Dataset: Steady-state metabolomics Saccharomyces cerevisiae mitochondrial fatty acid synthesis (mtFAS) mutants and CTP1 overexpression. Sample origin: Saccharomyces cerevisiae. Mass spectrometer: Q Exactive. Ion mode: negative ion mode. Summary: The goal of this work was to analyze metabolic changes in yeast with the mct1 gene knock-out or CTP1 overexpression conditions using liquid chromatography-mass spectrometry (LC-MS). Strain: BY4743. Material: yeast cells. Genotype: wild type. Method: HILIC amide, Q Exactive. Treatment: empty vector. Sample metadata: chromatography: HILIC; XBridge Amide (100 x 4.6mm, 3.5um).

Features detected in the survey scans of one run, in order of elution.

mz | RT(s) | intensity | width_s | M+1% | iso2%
175.061 | 625 | 1.1e7 | 1 | - | -
74.025 | 625 | 1.1e7 | 1 | - | -
87.009 | 625 | 5.4e6 | 2 | - | -
85.004 | 625 | 4.3e6 | 11 | - | -
74.025 | 626 | 1.3e7 | 1 | - | -
134.895 | 626 | 7.1e6 | 2 | - | -
190.072 | 627 | 1.0e7 | 3 | - | -
74.025 | 628 | 1.3e7 | 1 | - | -
83.025 | 628 | 4.9e6 | 1 | - | -
91.030 | 628 | 4.8e6 | 1 | - | -
132.057 | 628 | 3.7e6 | 1 | - | -
175.061 | 629 | 1.8e7 | 1 | - | -
134.895 | 629 | 5.8e6 | 2 | - | -
195.051 | 629 | 4.6e6 | 1 | - | -
74.025 | 629 | 1.6e7 | 1 | - | -
89.025 | 631 | 1.1e7 | 5 | - | -
113.025 | 631 | 1.1e7 | 22 | - | -
161.046 | 631 | 8.8e6 | 29 | - | -
116.072 | 631 | 7.8e6 | 35 | - | -
287.054 | 631 | 6.3e6 | 4 | 12 | -
134.895 | 631 | 6.0e6 | 1 | - | -
125.001 | 631 | 4.0e6 | 11 | - | -
78.959 | 631 | 4.0e6 | 15 | - | -
242.080 | 631 | 3.9e6 | 4 | 9 | -
116.929 | 631 | 3.7e6 | 13 | - | -
130.088 | 633 | 1.2e7 | 15 | - | -
117.020 | 633 | 4.1e6 | 11 | 5 | 8
349.162 | 633 | 3.9e6 | 15 | 18 | -
175.061 | 634 | 2.2e7 | 13 | - | -
134.895 | 634 | 6.1e6 | 8 | - | -
292.140 | 634 | 4.2e6 | 21 | - | -
258.182 | 634 | 4.1e6 | 14 | - | -
164.039 | 635 | 1.7e7 | 11 | - | -
89.025 | 635 | 9.9e6 | 3 | - | -
179.056 | 635 | 6.6e6 | 22 | - | -
292.104 | 636 | 9.3e6 | 18 | - | -
404.104 | 638 | 5.0e6 | 10 | 13 | -
195.051 | 642 | 1.1e7 | 32 | - | -
380.029 | 642 | 3.7e6 | 14 | - | -
467.117 | 644 | 6.0e6 | 13 | - | -
231.099 | 644 | 4.0e6 | 20 | 11 | -
267.011 | 646 | 5.8e6 | 13 | - | -
232.083 | 646 | 5.2e6 | 28 | - | -
337.125 | 646 | 6.5e6 | 19 | - | -
130.088 | 648 | 1.2e7 | 5 | - | -
488.162 | 648 | 1.4e7 | 15 | 22 | -
281.107 | 648 | 5.2e6 | 30 | - | -
245.971 | 648 | 4.3e6 | 24 | - | -
183.971 | 649 | 1.3e7 | 24 | - | -
337.023 | 650 | 4.1e6 | 12 | - | -
101.025 | 650 | 1.0e7 | 1 | - | -
115.004 | 651 | 1.8e7 | 12 | - | -
297.022 | 652 | 6.5e6 | 17 | 12 | -
487.178 | 652 | 4.3e6 | 11 | 27 | -
115.921 | 653 | 5.7e6 | 33 | - | -
127.052 | 653 | 2.0e7 | 4 | - | -
113.025 | 653 | 6.0e6 | 3 | - | -
101.025 | 654 | 1.2e7 | 30 | - | -
100.934 | 654 | 4.5e6 | 25 | - | -
127.052 | 655 | 2.4e7 | 1 | 6 | -
438.071 | 655 | 5.8e6 | 13 | - | -
127.052 | 656 | 2.3e7 | 6 | - | -
146.038 | 656 | 3.8e6 | 3 | - | -
315.081 | 657 | 1.1e7 | 20 | - | -
146.065 | 658 | 6.3e6 | 10 | 14 | -
349.019 | 660 | 5.2e6 | 11 | - | -
696.144 | 660 | 1.9e7 | 7 | 31 | -
131.046 | 660 | 7.6e6 | 2 | - | -
146.065 | 661 | 5.2e6 | 1 | - | -
113.025 | 661 | 4.8e6 | 13 | - | -
103.060 | 661 | 1.2e7 | 15 | - | -
132.030 | 661 | 1.2e7 | 2 | - | -
113.036 | 662 | 5.7e6 | 3 | - | -
382.100 | 662 | 1.1e7 | 6 | - | -
147.043 | 662 | 6.2e6 | 14 | - | -
129.020 | 663 | 4.8e6 | 39 | - | -
146.052 | 664 | 1.4e7 | 14 | - | -
148.050 | 664 | 1.1e7 | 16 | - | -
331.055 | 664 | 4.9e6 | 19 | - | -
288.066 | 665 | 6.7e6 | 7 | - | -
254.078 | 665 | 6.2e6 | 7 | - | -
131.046 | 665 | 2.2e7 | 4 | - | -
272.089 | 665 | 1.1e7 | 9 | 12 | -
357.035 | 665 | 1.0e7 | 6 | - | -
350.016 | 665 | 4.4e6 | 6 | - | -
359.030 | 665 | 3.7e6 | 6 | - | -
114.020 | 666 | 1.1e7 | 3 | - | -
113.036 | 666 | 1.1e7 | 4 | - | -
263.071 | 666 | 4.4e6 | 7 | - | -
133.015 | 666 | 2.4e7 | 2 | - | -
321.049 | 666 | 4.3e6 | 13 | - | -
112.938 | 667 | 1.6e7 | 3 | - | -
358.032 | 667 | 7.8e6 | 6 | - | -
133.034 | 667 | 2.1e7 | 2 | - | -
134.035 | 668 | 5.3e6 | 3 | - | -
155.066 | 668 | 6.1e6 | 20 | - | -
336.001 | 668 | 4.5e6 | 6 | - | -
366.048 | 669 | 4.4e6 | 19 | - | -
113.036 | 670 | 1.8e7 | 12 | - | -
72.009 | 670 | 5.8e6 | 14 | - | -
